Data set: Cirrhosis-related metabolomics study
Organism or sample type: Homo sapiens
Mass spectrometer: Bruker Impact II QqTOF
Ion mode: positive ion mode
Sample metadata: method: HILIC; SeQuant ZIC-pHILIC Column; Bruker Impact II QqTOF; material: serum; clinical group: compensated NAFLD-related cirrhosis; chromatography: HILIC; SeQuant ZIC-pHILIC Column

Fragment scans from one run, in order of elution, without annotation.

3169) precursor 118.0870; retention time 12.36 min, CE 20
118.0861 (999)

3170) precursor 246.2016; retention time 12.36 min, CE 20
88.0756 (999)
70.0644 (704)

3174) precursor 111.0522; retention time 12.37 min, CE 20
83.0599 (999)
82.0525 (904)
111.0557 (727)

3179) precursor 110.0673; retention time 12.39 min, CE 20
82.0526 (999)
83.0602 (995)
110.0704 (647)
81.0444 (639)
93.0450 (636)

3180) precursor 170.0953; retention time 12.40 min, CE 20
96.0682 (999)
124.0868 (949)
170.0916 (510)
109.0770 (384)
95.0608 (325)
97.0751 (265)
126.1032 (237)
83.0608 (208)

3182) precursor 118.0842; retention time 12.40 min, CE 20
118.0865 (999)
72.0813 (250)

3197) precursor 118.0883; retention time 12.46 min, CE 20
118.0866 (999)

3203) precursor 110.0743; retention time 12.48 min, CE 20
83.0605 (999)
82.0523 (860)
110.0711 (515)
81.0443 (315)

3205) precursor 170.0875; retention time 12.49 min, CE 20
96.0680 (999)
124.0867 (787)
109.0761 (322)
95.0607 (245)
97.0751 (218)
83.0602 (127)

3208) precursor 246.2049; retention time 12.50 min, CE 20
246.2051 (999)
88.0757 (232)

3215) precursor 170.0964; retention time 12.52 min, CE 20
96.0680 (999)
124.0872 (654)
109.0766 (373)
95.0605 (331)
97.0755 (169)
83.0601 (158)

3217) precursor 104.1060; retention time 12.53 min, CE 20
104.1077 (999)

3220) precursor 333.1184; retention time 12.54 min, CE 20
178.0589 (999)

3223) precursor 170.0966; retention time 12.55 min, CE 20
96.0681 (999)
124.0872 (680)
109.0758 (354)
95.0601 (281)
97.0764 (240)
126.1019 (208)
81.0434 (154)

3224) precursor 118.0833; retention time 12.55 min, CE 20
118.0859 (999)

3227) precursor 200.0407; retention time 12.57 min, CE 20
98.9755 (999)
119.0176 (990)

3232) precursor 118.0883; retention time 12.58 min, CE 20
118.0861 (999)

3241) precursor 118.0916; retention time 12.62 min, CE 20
118.0866 (999)

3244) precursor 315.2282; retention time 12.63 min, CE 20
315.2311 (999)

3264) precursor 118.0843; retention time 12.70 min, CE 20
118.0857 (999)

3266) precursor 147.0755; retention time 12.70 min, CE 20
84.0442 (999)

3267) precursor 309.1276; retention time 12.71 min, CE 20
295.1682 (999)
296.1711 (172)

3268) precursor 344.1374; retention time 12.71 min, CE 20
326.1231 (999)

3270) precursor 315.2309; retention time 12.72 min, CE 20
315.2311 (999)
193.1224 (342)
93.0702 (163)
313.2154 (149)
135.1163 (144)
231.1369 (123)
69.0701 (118)
259.1646 (98)
299.2014 (97)

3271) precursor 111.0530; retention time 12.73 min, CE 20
82.0521 (999)
111.0550 (756)
83.0600 (581)

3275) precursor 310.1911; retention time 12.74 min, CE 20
295.1687 (999)
296.1735 (143)
223.1120 (51)
297.1771 (42)

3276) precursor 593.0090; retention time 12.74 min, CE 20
248.0203 (999)
363.0155 (585)
133.0274 (456)
230.9960 (260)

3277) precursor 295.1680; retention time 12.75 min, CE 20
295.1683 (999)
276.1420 (980)

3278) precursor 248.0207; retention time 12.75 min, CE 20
246.2055 (999)
133.0281 (904)
116.0015 (384)

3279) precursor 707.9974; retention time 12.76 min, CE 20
478.0112 (999)
363.0151 (996)
248.0217 (802)
133.0264 (392)
593.0029 (282)

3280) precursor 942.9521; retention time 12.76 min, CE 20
597.9586 (999)
156.0767 (943)

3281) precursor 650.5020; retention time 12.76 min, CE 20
133.0284 (999)
478.0080 (612)

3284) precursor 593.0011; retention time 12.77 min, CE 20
248.0207 (999)
133.0269 (513)
363.0162 (450)
230.9937 (241)

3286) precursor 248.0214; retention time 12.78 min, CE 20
133.0274 (999)
246.2061 (627)
116.0012 (569)
228.1956 (178)
106.0863 (160)
88.0758 (148)

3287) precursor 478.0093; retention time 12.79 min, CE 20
133.0279 (999)
248.0226 (498)

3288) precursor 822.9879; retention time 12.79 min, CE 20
593.0051 (999)
478.0067 (704)

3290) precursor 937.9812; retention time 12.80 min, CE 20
593.0043 (999)
707.9949 (838)
478.0090 (507)
597.9587 (391)

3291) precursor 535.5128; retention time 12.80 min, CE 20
248.0201 (999)

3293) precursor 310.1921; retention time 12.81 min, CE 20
295.1687 (999)
296.1721 (216)
223.1120 (75)

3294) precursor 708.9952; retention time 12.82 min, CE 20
478.0105 (999)
363.0144 (789)
248.0210 (775)
133.0267 (417)
156.0766 (383)

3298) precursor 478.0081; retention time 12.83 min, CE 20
133.0273 (999)
248.0219 (714)

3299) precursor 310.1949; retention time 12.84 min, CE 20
295.1686 (999)
296.1718 (189)
223.1109 (38)

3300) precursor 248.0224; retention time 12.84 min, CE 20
133.0274 (999)
246.2062 (706)
116.0013 (397)
88.0756 (303)
228.1947 (191)

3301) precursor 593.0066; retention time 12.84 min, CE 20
248.0211 (999)
363.0133 (660)
133.0277 (574)

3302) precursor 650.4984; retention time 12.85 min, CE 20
133.0278 (999)

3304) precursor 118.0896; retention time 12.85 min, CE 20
118.0865 (999)

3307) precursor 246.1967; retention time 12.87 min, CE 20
133.0283 (999)
116.0014 (772)
88.0752 (428)
70.0649 (423)
228.1947 (409)

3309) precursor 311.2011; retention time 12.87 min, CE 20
295.1682 (999)
296.1711 (193)
311.1994 (117)
223.1130 (47)

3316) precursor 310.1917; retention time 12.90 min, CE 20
295.1683 (999)
296.1714 (183)
223.1112 (63)

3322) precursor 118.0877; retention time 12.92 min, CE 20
118.0863 (999)

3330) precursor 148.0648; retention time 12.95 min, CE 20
84.0443 (999)
130.0495 (334)

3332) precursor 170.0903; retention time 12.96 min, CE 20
96.0681 (999)
170.0923 (504)
124.0873 (494)
109.0766 (484)
95.0602 (476)
83.0612 (210)

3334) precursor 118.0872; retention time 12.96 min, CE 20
118.0861 (999)

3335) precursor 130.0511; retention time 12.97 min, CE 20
111.0560 (999)

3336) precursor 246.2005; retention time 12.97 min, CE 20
228.1938 (999)
88.0759 (977)

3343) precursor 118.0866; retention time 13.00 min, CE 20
118.0864 (999)

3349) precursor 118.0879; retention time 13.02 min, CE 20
118.0863 (999)

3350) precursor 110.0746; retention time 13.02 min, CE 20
82.0524 (999)
83.0601 (513)
110.0718 (502)
81.0445 (406)

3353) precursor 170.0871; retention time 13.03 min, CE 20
96.0684 (999)
124.0866 (340)
109.0765 (327)
95.0602 (310)
97.0761 (231)
126.1012 (201)
83.0600 (196)
81.0453 (142)

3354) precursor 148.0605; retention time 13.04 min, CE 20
84.0446 (999)
